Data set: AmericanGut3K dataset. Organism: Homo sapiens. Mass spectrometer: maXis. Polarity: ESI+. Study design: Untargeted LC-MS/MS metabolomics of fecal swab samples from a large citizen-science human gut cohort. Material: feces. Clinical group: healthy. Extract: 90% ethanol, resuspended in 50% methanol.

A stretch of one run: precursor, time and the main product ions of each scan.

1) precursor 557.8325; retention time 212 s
Ion m/z	rel. int.
89.058	87
103.038	12
131.067	12
133.085	100
134.089	10
155.100	11
166.090	14
177.111	76
178.118	11
199.125	26
210.117	16
221.137	30
222.142	11
243.151	10
254.143	21
265.168	13
276.152	14
546.838	12
547.345	18
549.322	46
549.818	21
557.831	34

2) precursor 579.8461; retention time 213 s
Ion m/z	rel. int.
89.058	57
133.084	64
144.076	9
177.111	33
188.103	13
210.114	15
221.139	23
232.132	22
243.152	10
254.142	13
265.162	14
276.154	8
568.855	35
569.356	21
569.860	12
571.334	62
571.833	43
572.329	23
572.843	8
577.367	22
577.874	13
579.845	100

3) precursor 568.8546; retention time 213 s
Ion m/z	rel. int.
89.058	78
131.068	8
133.085	100
155.100	9
166.088	14
175.094	12
177.113	31
188.103	7
199.126	6
221.139	27
232.127	6
239.150	9
243.154	17
265.162	6
295.689	8
296.188	6
317.706	7
397.238	7
560.332	9
566.300	7
567.297	40
568.853	19

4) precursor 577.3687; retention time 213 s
Ion m/z	rel. int.
89.059	86
131.069	13
133.085	100
144.073	11
155.100	11
166.087	18
175.096	11
177.111	61
210.114	17
221.139	34
232.131	24
254.144	12
265.163	19
320.174	13
353.221	10
549.319	13
568.857	55
569.358	39
571.330	58
571.833	28
575.328	10
577.369	49

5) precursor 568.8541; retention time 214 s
Ion m/z	rel. int.
87.044	20
89.058	100
102.068	11
113.066	9
131.033	9
131.070	8
133.085	52
134.088	15
144.074	12
146.098	10
155.098	10
177.113	53
188.104	14
199.122	16
210.116	23
221.136	48
232.131	12
243.149	19
265.163	18
309.188	9
567.297	31
568.850	10

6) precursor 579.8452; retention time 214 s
Ion m/z	rel. int.
80.054	15
87.042	16
89.059	100
102.067	17
124.079	24
133.085	86
144.076	20
155.099	18
166.088	14
177.112	53
188.102	20
199.123	30
210.116	15
221.136	32
232.129	13
254.149	19
568.855	14
569.368	32
571.329	44
571.837	22
577.365	25
579.853	35

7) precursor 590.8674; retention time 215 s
Ion m/z	rel. int.
89.059	100
102.068	9
124.080	8
133.085	81
134.089	7
166.090	13
175.094	9
177.111	55
188.104	11
199.127	16
210.117	21
221.137	32
232.132	8
243.158	6
252.164	7
254.141	10
309.195	6
353.214	6
582.357	9
588.326	9
589.314	42
590.865	19

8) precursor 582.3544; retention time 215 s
Ion m/z	rel. int.
80.053	12
87.043	11
89.059	100
102.067	19
124.082	11
133.062	8
133.084	91
134.090	7
155.099	25
168.107	13
177.111	70
199.126	22
221.138	33
222.144	9
243.152	7
265.165	10
571.332	14
571.823	15
579.343	8
579.848	14
580.346	20
580.851	7

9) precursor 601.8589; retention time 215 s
Ion m/z	rel. int.
89.059	52
117.093	7
133.085	95
144.078	10
166.089	20
177.111	35
188.103	17
199.123	8
221.143	16
232.127	16
265.160	10
274.180	6
276.163	6
417.236	7
590.871	40
591.366	29
593.344	58
593.850	26
594.345	15
599.385	28
599.885	25
601.861	100

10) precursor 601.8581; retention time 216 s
Ion m/z	rel. int.
87.046	9
89.058	68
133.084	100
144.078	9
177.111	65
188.105	9
199.126	11
210.115	18
221.141	25
232.128	17
265.172	11
276.154	9
397.240	8
590.869	38
591.367	24
591.861	14
593.348	33
593.855	20
594.358	12
599.388	20
599.886	19
601.861	61

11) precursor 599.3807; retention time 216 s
Ion m/z	rel. int.
87.042	44
89.058	93
103.038	16
117.090	24
133.085	100
134.086	22
144.076	13
177.113	86
188.103	16
191.095	14
210.118	22
221.137	44
265.162	32
590.869	82
591.370	37
591.883	15
593.343	21
593.849	28
597.287	20
597.325	28
597.854	13
599.378	65

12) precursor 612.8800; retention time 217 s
Ion m/z	rel. int.
89.059	39
133.086	37
166.090	9
177.111	24
194.078	8
221.139	7
243.151	7
254.137	6
285.158	17
295.690	8
301.153	17
329.149	7
343.163	30
344.172	38
345.170	10
468.251	100
469.257	29
593.331	53
594.338	26
610.355	10
611.339	98
612.875	9

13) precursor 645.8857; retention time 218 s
Ion m/z	rel. int.
87.043	25
89.061	30
124.080	7
133.085	63
144.075	19
177.111	29
178.115	14
188.103	10
221.137	13
243.151	6
254.144	20
303.172	8
317.706	6
626.369	8
634.896	39
635.396	22
637.372	38
637.877	21
638.400	7
643.410	54
643.908	42
645.885	100

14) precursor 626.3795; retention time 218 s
Ion m/z	rel. int.
87.043	15
89.058	89
124.078	10
133.085	96
134.088	13
146.093	12
155.097	18
166.087	11
177.112	62
188.102	14
199.124	25
221.136	33
243.154	19
265.164	19
301.155	11
309.189	17
615.363	12
615.865	11
623.033	100
623.869	28
624.035	27
624.372	18

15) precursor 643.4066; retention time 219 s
Ion m/z	rel. int.
80.054	15
89.059	74
102.068	30
117.090	14
133.086	100
144.075	17
177.112	56
178.122	16
199.126	19
221.135	21
232.127	20
256.130	13
265.166	19
318.206	15
634.899	79
635.395	49
635.900	41
637.369	53
637.874	19
638.378	19
641.328	22
643.407	87

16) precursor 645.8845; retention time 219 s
Ion m/z	rel. int.
89.059	53
133.085	85
155.099	15
166.088	10
177.111	23
188.104	10
199.123	9
221.137	17
232.128	9
243.150	11
283.174	8
298.171	9
634.898	40
635.395	40
635.890	10
637.378	25
637.873	20
638.385	9
643.403	60
643.911	36
644.013	19
645.887	100

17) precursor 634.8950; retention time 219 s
Ion m/z	rel. int.
87.042	13
89.058	100
102.067	9
133.085	73
134.087	12
146.094	11
166.089	10
177.110	61
199.128	10
210.120	14
221.139	32
232.131	15
254.145	10
265.168	12
322.105	9
591.362	11
612.875	10
626.879	15
631.343	9
631.865	13
633.349	48
634.888	28

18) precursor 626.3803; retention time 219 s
Ion m/z	rel. int.
87.044	10
89.058	60
102.067	15
124.076	12
133.085	54
155.097	14
168.105	12
177.110	49
188.102	17
199.124	31
221.140	23
243.153	26
245.932	10
265.165	11
301.158	14
305.161	14
608.350	15
623.033	100
623.314	13
623.883	23
624.031	25
624.367	18

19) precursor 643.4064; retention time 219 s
Ion m/z	rel. int.
87.042	18
89.058	79
107.066	11
131.072	13
133.085	100
155.101	16
177.112	71
221.136	15
307.194	12
317.702	14
326.162	11
331.173	13
541.941	11
624.259	11
634.889	45
635.389	32
635.897	11
637.382	27
637.599	11
641.309	14
641.863	12
643.412	69

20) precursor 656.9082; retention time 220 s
Ion m/z	rel. int.
89.058	100
102.067	14
133.085	100
144.071	16
164.101	15
177.111	73
180.100	41
188.100	26
199.126	15
221.138	62
232.129	24
254.135	12
259.094	14
265.164	26
283.180	18
295.689	20
397.244	13
591.354	12
648.381	12
653.896	15
655.360	58
656.907	33

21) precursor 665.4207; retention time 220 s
Ion m/z	rel. int.
89.058	42
90.060	12
107.071	14
131.069	17
133.085	100
144.077	49
177.110	30
254.140	16
265.169	23
287.145	17
432.163	10
573.276	11
614.616	11
625.746	12
656.907	46
657.407	24
657.930	14
659.378	44
659.747	11
659.893	14
663.357	17
665.427	90

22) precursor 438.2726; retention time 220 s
Ion m/z	rel. int.
80.053	17
87.041	12
89.058	90
102.067	16
117.085	19
124.078	12
133.084	100
134.090	12
141.098	14
144.075	19
146.093	15
155.098	28
166.091	18
169.119	13
177.113	69
188.096	16
199.127	17
221.135	24
254.141	25
318.131	14
436.098	13
438.271	13

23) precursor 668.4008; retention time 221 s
Ion m/z	rel. int.
89.058	70
102.065	16
117.087	25
124.079	19
133.085	100
134.090	20
166.064	15
177.113	47
188.103	14
199.123	17
210.113	14
221.134	26
243.152	17
254.136	22
656.910	35
657.412	48
657.900	18
659.392	45
659.885	22
665.424	47
665.919	32
668.397	65

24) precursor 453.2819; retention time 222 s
Ion m/z	rel. int.
80.052	27
87.044	11
89.058	76
102.067	12
107.064	9
109.054	9
117.089	10
124.077	9
133.085	100
144.074	13
146.093	15
155.099	34
166.091	19
175.094	9
177.111	50
178.113	9
219.106	10
243.148	10
254.139	18
303.177	10
375.197	9
428.152	10

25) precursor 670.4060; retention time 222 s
Ion m/z	rel. int.
87.041	10
89.058	80
102.066	18
131.069	12
133.083	100
144.077	14
155.096	11
166.093	23
177.111	39
188.102	15
221.136	28
243.153	10
265.165	36
284.145	9
298.106	10
353.209	13
659.385	13
666.672	11
667.364	14
667.901	47
668.392	44
668.901	29

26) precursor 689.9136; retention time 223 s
Ion m/z	rel. int.
89.058	59
111.071	16
131.085	10
133.085	100
173.077	11
177.113	28
188.104	10
218.109	11
221.128	12
265.170	10
283.128	11
389.160	10
591.348	13
615.287	10
678.924	21
680.436	10
681.909	30
686.854	11
687.436	37
687.943	40
688.273	13
689.914	87

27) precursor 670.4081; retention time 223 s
Ion m/z	rel. int.
87.048	13
89.058	71
103.041	14
131.085	13
133.085	100
177.112	68
199.113	13
203.140	11
219.124	11
221.137	23
232.134	12
243.157	32
248.166	10
530.133	16
547.069	13
630.502	12
647.278	10
650.314	12
659.379	21
664.391	11
667.906	25
668.391	24

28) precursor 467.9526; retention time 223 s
Ion m/z	rel. int.
80.054	17
89.058	91
102.066	27
124.082	48
133.085	100
137.063	11
144.074	17
146.096	11
155.099	24
166.090	14
177.110	51
188.101	19
199.125	24
210.111	10
215.127	46
221.138	22
222.149	10
232.124	24
257.123	10
259.152	12
277.100	11
435.256	10

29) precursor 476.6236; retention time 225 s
Ion m/z	rel. int.
80.054	22
87.043	20
89.059	98
90.062	15
102.067	26
107.066	11
124.079	18
133.085	100
144.075	15
155.100	34
168.106	16
177.110	57
188.102	11
199.124	29
221.136	22
225.127	10
247.174	12
309.195	11
407.222	16
425.232	16
443.236	11
461.250	52

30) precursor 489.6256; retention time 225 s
Ion m/z	rel. int.
89.058	100
102.068	15
124.081	17
133.084	88
144.076	29
146.095	17
155.100	15
166.088	18
177.112	85
187.147	11
188.102	25
199.110	12
210.114	19
221.138	38
232.125	12
243.161	11
251.081	10
254.143	14
305.162	11
309.186	11
396.325	11
487.268	12

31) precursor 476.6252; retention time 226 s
Ion m/z	rel. int.
80.053	20
89.058	94
102.068	26
117.090	9
124.079	31
133.085	100
146.094	21
155.099	22
174.078	9
177.110	50
199.124	13
221.139	26
243.146	8
247.161	8
276.186	8
323.159	9
345.197	8
407.225	11
415.269	8
425.232	10
443.235	10
461.253	39

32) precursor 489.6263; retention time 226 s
Ion m/z	rel. int.
80.056	9
87.042	13
89.058	70
90.062	8
102.065	33
124.081	12
131.070	7
133.085	100
146.093	23
155.099	29
166.089	14
168.106	12
177.111	51
188.102	24
199.123	18
210.120	12
221.136	28
265.163	9
276.158	7
345.145	6
396.329	8
487.271	13

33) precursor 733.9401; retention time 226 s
Ion m/z	rel. int.
89.057	30
124.079	17
133.084	67
147.048	14
155.101	27
166.090	16
177.110	68
221.136	16
232.128	14
243.148	16
268.088	13
301.171	12
353.170	15
569.220	15
676.707	17
722.944	14
723.455	12
730.426	13
731.475	47
731.906	15
731.971	30
733.941	100

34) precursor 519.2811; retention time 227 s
Ion m/z	rel. int.
89.059	47
102.068	16
124.077	12
133.086	44
144.077	18
155.100	11
157.082	7
166.087	15
177.114	21
178.112	7
188.105	25
190.123	8
199.128	12
221.141	25
222.139	6
232.127	12
243.152	21
254.143	11
263.149	9
265.172	13
517.242	7
519.274	100

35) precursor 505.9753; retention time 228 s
Ion m/z	rel. int.
87.042	23
89.058	63
102.067	16
124.080	28
133.086	100
134.091	6
144.075	7
146.094	8
155.035	4
155.100	36
166.088	13
168.106	15
175.094	4
177.113	64
188.104	8
190.122	5
199.124	18
210.113	7
221.138	22
243.152	5
265.161	9
503.291	5

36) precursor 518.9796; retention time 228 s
Ion m/z	rel. int.
80.052	12
89.058	100
102.067	17
124.079	6
133.086	72
144.077	23
155.100	22
168.107	16
174.071	9
177.112	79
188.103	21
199.125	14
220.133	6
221.140	12
222.140	9
265.167	11
270.847	10
285.849	7
320.685	7
344.220	6
471.163	6
509.228	6

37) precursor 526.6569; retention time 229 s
Ion m/z	rel. int.
87.042	15
89.058	97
107.070	10
117.090	11
124.080	13
133.084	80
144.075	24
146.093	25
155.098	13
166.089	12
168.106	16
177.113	100
188.102	38
199.123	40
210.111	23
221.138	45
232.127	13
243.155	10
254.141	18
265.165	15
276.154	17
309.191	14

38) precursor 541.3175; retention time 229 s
Ion m/z	rel. int.
87.042	27
89.058	100
133.084	67
144.076	56
155.100	32
166.089	64
177.111	83
178.113	15
188.102	32
210.122	25
215.126	43
232.129	26
243.152	21
254.149	16
259.150	20
276.156	29
287.154	17
298.170	21
309.196	16
523.295	26
524.318	17
527.981	20

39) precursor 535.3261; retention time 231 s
Ion m/z	rel. int.
80.056	12
89.058	57
102.067	19
111.070	11
124.078	22
131.069	8
133.084	72
134.084	8
146.093	14
155.101	30
177.112	100
188.104	13
190.120	12
199.122	11
221.134	19
243.151	14
254.149	13
265.153	13
455.713	8
532.247	9
533.210	9
533.256	10

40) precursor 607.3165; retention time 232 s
Ion m/z	rel. int.
133.084	27
150.085	13
168.099	30
177.108	27
180.101	100
181.104	16
215.118	18
229.134	13
252.168	14
257.128	48
259.134	13
276.149	13
285.121	14
303.136	63
315.132	32
317.148	49
482.226	26
483.226	17
537.238	18
555.239	30
556.250	28
604.373	17

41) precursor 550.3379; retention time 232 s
Ion m/z	rel. int.
80.054	17
87.042	16
89.058	100
90.065	9
102.067	43
124.079	33
131.068	12
133.085	92
135.092	10
144.076	11
146.093	39
155.097	37
161.116	9
168.103	27
177.111	47
199.124	26
221.135	33
243.154	13
254.139	15
265.165	14
393.218	11
547.291	15

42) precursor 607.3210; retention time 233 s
Ion m/z	rel. int.
89.057	25
133.084	19
138.090	19
168.100	21
180.102	100
214.166	19
229.136	18
257.128	82
285.122	42
299.141	20
301.155	21
303.135	60
317.150	46
334.172	19
425.663	21
482.226	25
483.236	19
555.242	27
583.233	20
584.983	20
587.350	23
604.392	30

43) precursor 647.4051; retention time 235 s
Ion m/z	rel. int.
89.058	12
120.076	5
125.094	7
133.088	12
177.111	6
197.113	7
215.127	100
216.131	19
241.142	8
259.154	14
303.181	11
347.201	10
351.186	6
359.129	6
611.365	17
629.384	19
630.378	5
632.314	5
643.997	6
644.884	6
645.313	8
647.401	27

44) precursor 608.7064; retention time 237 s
Ion m/z	rel. int.
89.058	32
133.084	29
155.099	15
168.101	14
177.088	10
177.112	42
180.101	100
199.122	14
208.129	9
215.124	9
221.036	10
221.136	25
229.132	10
243.152	11
257.129	23
258.133	21
303.135	52
303.168	21
319.169	16
468.243	11
482.223	11
605.334	12

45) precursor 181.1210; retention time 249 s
Ion m/z	rel. int.
81.069	5
95.084	6
95.973	5
97.105	5
97.969	5
107.086	7
109.035	6
131.082	5
135.115	16
137.130	6
139.074	4
139.109	8
139.962	4
145.100	9
163.089	6
163.108	15
173.006	5
181.119	100

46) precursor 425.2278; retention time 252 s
Ion m/z	rel. int.
89.056	17
111.081	8
117.069	8
145.101	8
147.090	9
155.086	8
199.146	12
209.082	9
231.110	9
252.915	11
255.152	13
282.122	10
320.000	9
341.017	12
352.141	9
359.144	13
380.968	11
403.015	10
407.207	8
409.273	10
423.198	9
425.230	100

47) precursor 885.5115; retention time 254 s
Ion m/z	rel. int.
145.042	10
159.085	11
178.053	8
300.981	9
325.155	8
343.169	20
391.458	9
430.226	11
451.182	8
473.157	10
501.289	9
509.225	10
510.258	19
562.340	8
590.437	9
592.309	9
635.352	12
749.431	9
760.430	25
881.311	9
883.495	37
885.503	100

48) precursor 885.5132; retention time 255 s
Ion m/z	rel. int.
246.094	6
265.135	8
275.097	6
293.234	6
295.147	6
343.160	18
344.160	7
356.218	6
431.251	6
463.268	7
502.299	6
509.255	6
563.213	11
616.091	6
635.345	16
636.344	16
642.408	7
686.388	7
760.426	20
761.431	15
883.502	15
885.517	100

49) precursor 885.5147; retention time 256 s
Ion m/z	rel. int.
325.174	4
343.169	17
344.169	8
376.211	5
452.700	5
461.190	5
468.244	7
510.249	6
513.255	5
624.276	4
627.392	4
634.340	5
635.344	28
636.338	8
640.385	5
674.975	5
686.915	4
760.417	19
761.424	7
848.339	5
883.503	27
885.511	100

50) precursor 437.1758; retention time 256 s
Ion m/z	rel. int.
86.095	9
89.059	14
93.071	14
119.084	11
123.999	11
161.099	10
175.110	13
181.116	8
215.144	9
223.086	8
233.110	11
235.132	18
288.159	10
318.131	10
332.157	16
355.244	9
377.158	17
378.679	12
383.220	10
385.232	19
416.290	9
437.176	100

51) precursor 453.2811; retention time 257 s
Ion m/z	rel. int.
76.041	10
103.041	10
117.069	8
126.091	12
139.113	11
194.156	8
221.079	10
229.143	10
275.166	9
342.674	8
371.294	9
393.707	8
401.234	11
412.204	8
419.497	10
422.214	8
433.302	8
435.223	9
448.061	9
451.218	9
451.317	8
453.284	100

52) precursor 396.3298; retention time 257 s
Ion m/z	rel. int.
83.084	7
116.996	7
135.082	9
137.047	7
155.084	9
191.081	7
200.114	11
205.097	9
213.162	9
247.217	11
261.131	10
263.183	10
268.104	10
277.094	11
305.245	8
327.247	12
328.055	14
336.061	15
338.155	10
353.215	8
394.303	16
396.328	100

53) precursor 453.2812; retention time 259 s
Ion m/z	rel. int.
116.080	9
139.075	7
142.084	7
146.026	7
151.076	8
151.117	9
166.089	6
175.106	6
178.034	6
235.090	7
238.111	6
239.092	8
256.218	10
271.209	10
278.123	7
313.086	7
343.264	6
364.979	6
383.246	6
393.260	8
432.704	10
453.285	100

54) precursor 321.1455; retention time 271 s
Ion m/z	rel. int.
129.074	11
131.041	7
163.149	9
192.036	9
199.105	9
220.213	8
256.825	14
265.223	7
270.047	7
281.060	9
294.155	7
301.227	5
309.132	7
319.227	6
321.145	100

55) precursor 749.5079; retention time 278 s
Ion m/z	rel. int.
126.053	2
240.233	10
262.215	6
307.274	10
308.270	4
365.277	100
366.280	12
367.237	3
367.286	2
407.246	2

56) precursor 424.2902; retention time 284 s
Ion m/z	rel. int.
87.040	22
103.041	8
147.101	33
163.093	25
163.144	13
181.088	8
181.155	11
225.182	21
241.178	8
243.195	35
271.200	8
285.201	8
287.224	16
311.149	8
331.248	83
343.241	18
360.399	10
361.256	100
362.251	12
379.274	12
407.268	55
424.287	21

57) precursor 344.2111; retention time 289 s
Ion m/z	rel. int.
81.071	4
84.084	4
95.084	3
123.108	3
133.148	3
135.115	3
143.081	3
200.810	3
228.037	3
237.781	3
239.970	3
240.232	100
241.234	4
243.184	3
269.082	3
285.207	4
290.229	3
293.150	3
309.191	4
321.672	5
327.198	4
344.212	51

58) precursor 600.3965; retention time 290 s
Ion m/z	rel. int.
95.086	9
133.088	8
172.148	7
177.106	7
180.100	23
221.133	11
225.184	7
243.195	16
305.183	12
313.119	7
331.252	8
339.195	8
519.366	10
537.354	8
538.362	6
547.342	7
556.079	6
565.345	7
583.374	17
597.342	13
598.370	10
600.396	100

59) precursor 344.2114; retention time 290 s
Ion m/z	rel. int.
83.084	5
85.098	4
87.014	4
89.056	4
101.062	6
115.053	5
121.068	4
165.122	4
173.074	4
185.069	4
187.084	4
207.189	6
240.232	100
241.231	19
255.151	4
263.190	4
269.173	4
278.269	6
325.122	5
325.259	4
333.914	4
344.214	91

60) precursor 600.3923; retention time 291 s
Ion m/z	rel. int.
121.102	9
149.022	8
177.111	18
180.101	28
228.901	8
242.118	8
243.196	17
264.162	9
274.059	8
287.230	14
306.197	9
386.211	8
386.660	8
411.909	8
437.216	11
455.249	9
537.359	8
547.336	9
583.367	18
598.361	9
598.390	12
600.392	100
